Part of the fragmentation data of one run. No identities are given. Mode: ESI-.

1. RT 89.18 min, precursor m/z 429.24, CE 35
```text
411.17: 100
339.33: 96
341.45: 86
385.32: 24
357.39: 22
325.27: 21
379.29: 19
315.53: 18
263.42: 16
383.50: 15
414.57: 15
369.52: 14
225.15: 13
393.17: 11
317.16: 10
271.23: 10
185.23: 10
368.06: 10
413.28: 9
236.99: 9
411.84: 8
346.55: 7
349.30: 7
342.72: 7
348.31: 6
371.29: 6
243.22: 5
253.31: 5
126.88: 5
375.15: 5
186.74: 4
366.30: 4
163.01: 4
287.35: 4
401.50: 3
146.93: 3
```

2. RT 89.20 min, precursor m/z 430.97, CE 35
```text
169.06: 100
281.12: 72
413.02: 56
431.10: 22
386.45: 17
282.30: 14
231.11: 12
382.82: 11
387.61: 9
342.49: 7
385.28: 7
257.11: 7
399.44: 7
411.20: 6
340.49: 6
344.00: 5
391.14: 5
347.50: 5
315.30: 4
383.85: 4
325.56: 4
172.71: 4
395.12: 4
304.99: 4
132.98: 4
261.22: 4
356.21: 3
374.77: 3
370.36: 3
134.85: 3
359.31: 3
339.27: 2
212.30: 2
297.61: 2
415.37: 2
320.24: 2
```

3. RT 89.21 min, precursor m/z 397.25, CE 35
```text
251.19: 100
379.06: 98
325.29: 70
353.39: 61
343.38: 60
379.90: 53
323.28: 16
252.06: 13
351.27: 13
311.19: 12
361.88: 11
337.22: 8
377.30: 8
352.68: 7
271.12: 6
391.32: 6
163.35: 6
269.32: 6
335.59: 6
227.12: 6
249.41: 5
275.23: 4
355.19: 4
307.40: 3
317.36: 2
```

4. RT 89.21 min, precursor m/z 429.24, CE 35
```text
339.27: 100
341.21: 86
411.19: 80
393.27: 44
325.48: 31
343.19: 29
391.32: 20
408.95: 16
380.29: 14
360.16: 13
375.18: 12
321.52: 11
355.31: 11
279.31: 11
397.35: 9
354.62: 9
382.85: 9
313.13: 8
359.36: 8
361.11: 8
341.88: 8
429.10: 7
263.16: 7
385.11: 7
143.91: 6
387.73: 6
181.33: 6
311.45: 6
385.84: 5
357.31: 5
217.02: 4
389.47: 4
158.93: 4
413.24: 4
383.50: 3
327.46: 3
```

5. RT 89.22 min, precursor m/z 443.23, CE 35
```text
387.52: 100
293.10: 94
425.16: 53
353.33: 43
397.28: 18
388.56: 18
324.05: 16
355.15: 15
380.84: 13
242.84: 13
374.27: 12
370.96: 12
407.39: 11
399.28: 10
389.37: 10
301.28: 9
287.28: 9
425.87: 9
295.36: 9
335.25: 9
375.09: 8
442.98: 7
399.88: 7
413.28: 5
348.70: 5
398.34: 5
259.28: 4
381.59: 4
305.38: 4
424.16: 4
343.27: 4
241.21: 4
421.01: 4
167.11: 3
294.05: 3
333.29: 3
```

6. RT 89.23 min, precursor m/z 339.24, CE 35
```text
321.24: 100
323.27: 54
285.16: 10
294.87: 10
271.28: 8
183.09: 6
268.65: 6
295.47: 5
277.76: 5
339.33: 5
252.13: 2
```

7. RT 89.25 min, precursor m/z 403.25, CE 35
```text
385.33: 100
339.33: 65
357.21: 48
387.40: 29
366.65: 12
368.00: 11
375.24: 10
150.92: 8
388.19: 8
386.13: 7
359.25: 7
134.97: 6
360.18: 5
384.14: 5
153.00: 5
199.00: 4
334.94: 3
315.26: 3
309.26: 3
193.11: 3
331.09: 3
341.56: 2
285.27: 2
340.53: 2
146.97: 2
```

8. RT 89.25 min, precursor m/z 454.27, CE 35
```text
408.37: 100
435.97: 9
407.36: 9
410.23: 3
```

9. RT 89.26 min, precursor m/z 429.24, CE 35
```text
339.37: 100
341.35: 57
411.07: 46
343.04: 24
413.11: 20
369.37: 19
263.15: 16
323.42: 15
325.43: 12
385.68: 10
261.23: 8
271.38: 7
337.41: 7
375.22: 6
370.78: 6
223.28: 6
321.04: 6
185.33: 6
211.16: 5
383.00: 5
160.81: 5
287.14: 4
144.01: 4
279.31: 4
289.98: 4
197.25: 4
357.55: 4
355.82: 4
145.06: 3
393.89: 3
373.64: 3
387.44: 3
233.34: 3
297.25: 3
269.22: 3
409.24: 3
```

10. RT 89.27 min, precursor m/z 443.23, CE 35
```text
293.18: 100
387.47: 78
353.34: 72
424.90: 29
397.42: 29
324.09: 28
370.78: 24
407.43: 21
389.38: 21
242.98: 15
200.92: 13
342.96: 12
413.31: 12
337.48: 12
399.33: 11
231.08: 11
422.99: 11
259.06: 11
311.42: 10
415.43: 10
369.61: 9
313.24: 9
283.15: 9
321.14: 8
339.56: 8
256.66: 8
261.09: 8
383.25: 7
400.15: 7
244.98: 7
270.18: 6
359.79: 6
279.18: 6
425.61: 6
374.13: 5
193.09: 5
```

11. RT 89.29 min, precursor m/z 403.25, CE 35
```text
385.44: 100
357.08: 67
339.30: 49
387.43: 38
359.22: 14
325.10: 12
384.77: 12
285.21: 11
386.26: 7
137.07: 6
149.07: 6
373.35: 6
219.31: 5
371.40: 5
317.39: 5
318.68: 5
335.10: 4
341.35: 4
160.86: 4
366.97: 3
134.95: 3
388.20: 3
292.07: 3
152.97: 3
299.31: 3
397.23: 3
229.02: 2
357.71: 2
369.69: 2
```

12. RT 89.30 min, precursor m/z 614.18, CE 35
```text
595.45: 100
568.30: 53
596.43: 50
578.10: 35
570.33: 33
546.72: 31
590.93: 31
348.14: 29
566.91: 26
224.00: 21
486.49: 20
325.31: 18
279.08: 16
468.06: 16
455.26: 15
355.23: 14
559.27: 12
575.74: 10
403.24: 9
265.90: 8
598.69: 8
251.30: 8
556.27: 6
413.13: 6
552.20: 5
597.98: 4
```

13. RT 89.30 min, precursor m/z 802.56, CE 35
```text
743.54: 100
742.58: 64
785.69: 8
495.57: 6
775.67: 6
715.88: 5
757.44: 4
507.24: 4
787.16: 3
```

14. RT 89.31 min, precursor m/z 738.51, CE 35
```text
279.29: 100
738.69: 18
715.20: 12
458.38: 10
696.09: 10
476.73: 7
720.51: 6
644.62: 6
478.06: 5
722.96: 5
670.45: 4
630.96: 3
491.40: 3
272.21: 3
721.57: 3
413.47: 3
429.12: 2
614.10: 2
```

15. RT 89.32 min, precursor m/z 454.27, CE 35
```text
408.36: 100
407.47: 16
435.93: 4
```

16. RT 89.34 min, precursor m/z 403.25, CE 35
```text
385.16: 100
339.22: 67
357.06: 63
387.34: 39
335.07: 25
367.39: 15
319.27: 10
149.12: 8
359.34: 8
255.29: 7
243.41: 6
388.77: 4
279.34: 3
371.43: 3
317.52: 3
231.06: 3
313.26: 3
223.33: 3
256.08: 3
365.80: 3
386.04: 3
374.89: 2
388.05: 2
360.80: 2
311.54: 2
343.13: 2
347.62: 2
```

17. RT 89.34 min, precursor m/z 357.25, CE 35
```text
339.25: 100
341.37: 24
323.33: 8
285.30: 8
299.30: 6
297.30: 6
229.00: 4
271.17: 4
257.28: 4
187.11: 4
185.17: 3
243.27: 3
171.18: 3
315.37: 3
173.19: 3
201.19: 3
321.48: 3
311.17: 3
313.12: 2
259.15: 2
255.19: 2
```

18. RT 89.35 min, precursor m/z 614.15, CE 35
```text
596.37: 100
595.60: 100
576.99: 78
569.41: 34
599.03: 30
475.34: 28
565.54: 26
502.51: 26
614.27: 26
274.91: 25
578.28: 24
485.40: 23
239.37: 21
541.69: 21
567.28: 20
552.44: 19
605.88: 19
483.38: 17
387.49: 15
557.34: 12
594.46: 12
363.43: 11
612.58: 10
568.32: 10
435.52: 10
327.64: 10
546.03: 8
469.24: 8
539.87: 7
579.61: 7
592.40: 6
299.26: 6
331.10: 5
386.26: 4
```

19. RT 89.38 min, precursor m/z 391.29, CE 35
```text
345.24: 100
373.27: 42
327.42: 20
337.21: 10
374.37: 9
347.16: 7
355.35: 5
299.19: 4
375.31: 2
376.99: 2
300.96: 2
```

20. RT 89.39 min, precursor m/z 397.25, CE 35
```text
343.50: 100
379.69: 44
251.01: 44
378.79: 41
353.00: 28
325.28: 20
361.18: 17
370.35: 16
264.09: 14
361.93: 13
185.27: 9
367.62: 8
353.89: 7
397.25: 6
380.55: 6
240.68: 5
359.47: 5
194.92: 5
335.47: 5
322.19: 5
121.15: 5
339.06: 4
287.08: 4
350.98: 4
381.34: 4
358.86: 4
377.23: 3
177.01: 3
327.08: 3
311.49: 3
275.06: 3
313.61: 3
249.33: 3
213.08: 2
285.28: 2
252.95: 2
```

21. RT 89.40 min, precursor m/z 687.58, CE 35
```text
641.86: 100
687.45: 26
641.20: 20
669.17: 14
555.44: 13
525.46: 13
671.25: 11
560.33: 10
670.30: 10
678.02: 10
651.13: 9
311.49: 9
374.25: 8
616.59: 8
260.93: 7
435.42: 6
530.04: 5
295.19: 4
655.43: 4
426.36: 4
379.45: 4
399.32: 3
544.89: 3
602.37: 3
473.13: 3
486.21: 3
269.06: 3
```

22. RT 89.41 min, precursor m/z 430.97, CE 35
```text
281.03: 100
168.98: 63
413.31: 51
282.16: 50
339.21: 36
414.27: 27
169.97: 25
431.24: 22
369.43: 17
388.27: 15
387.28: 14
341.56: 13
325.61: 13
367.48: 9
393.06: 8
340.88: 8
257.30: 8
258.27: 8
415.29: 5
321.59: 5
384.82: 5
412.61: 4
182.95: 4
335.22: 4
178.85: 4
337.40: 4
373.37: 4
377.24: 3
311.23: 3
230.80: 3
403.63: 3
262.29: 2
386.50: 2
390.32: 2
331.10: 2
```

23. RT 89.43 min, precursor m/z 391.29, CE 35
```text
345.24: 100
373.23: 40
327.35: 19
375.39: 10
337.46: 7
299.33: 4
328.87: 3
363.32: 2
289.00: 2
331.93: 2
```

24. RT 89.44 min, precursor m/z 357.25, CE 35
```text
339.25: 100
341.36: 16
323.31: 14
299.23: 8
285.37: 8
271.30: 8
315.40: 5
229.18: 5
243.12: 5
187.14: 4
173.06: 4
283.34: 3
171.06: 3
201.10: 3
313.03: 3
215.16: 3
339.98: 3
263.36: 3
297.25: 3
257.27: 2
269.34: 2
311.28: 2
```

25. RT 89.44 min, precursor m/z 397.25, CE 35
```text
325.39: 100
343.39: 97
263.86: 88
378.84: 61
353.25: 55
379.48: 53
250.94: 44
362.03: 39
351.33: 32
370.23: 23
253.21: 20
354.09: 19
255.24: 15
309.25: 14
337.49: 12
376.93: 11
380.24: 9
354.74: 8
303.43: 7
339.69: 6
272.08: 6
185.19: 5
360.94: 5
148.98: 5
133.13: 5
261.31: 5
269.39: 4
197.26: 4
```

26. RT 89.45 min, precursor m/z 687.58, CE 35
```text
641.61: 100
669.34: 8
687.66: 6
578.83: 5
643.00: 5
651.47: 4
422.50: 4
659.72: 4
351.29: 4
669.95: 4
561.34: 3
325.47: 3
671.01: 3
680.06: 2
545.20: 2
```

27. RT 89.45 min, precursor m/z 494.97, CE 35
```text
432.15: 100
431.05: 74
477.48: 3
458.40: 2
```

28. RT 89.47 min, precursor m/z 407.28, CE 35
```text
389.35: 100
343.43: 7
329.39: 3
```

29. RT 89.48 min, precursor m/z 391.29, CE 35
```text
345.27: 100
373.24: 52
327.46: 19
344.67: 14
299.37: 9
337.13: 9
375.36: 8
374.36: 8
248.95: 3
316.97: 2
```

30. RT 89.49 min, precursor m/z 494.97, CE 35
```text
432.07: 100
431.00: 23
477.60: 4
459.24: 4
452.88: 3
458.33: 2
```

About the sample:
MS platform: LTQ-FT (Thermo Fisher Scientific)
This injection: a blank or control run
Dataset: LC-MS analysis of parsley
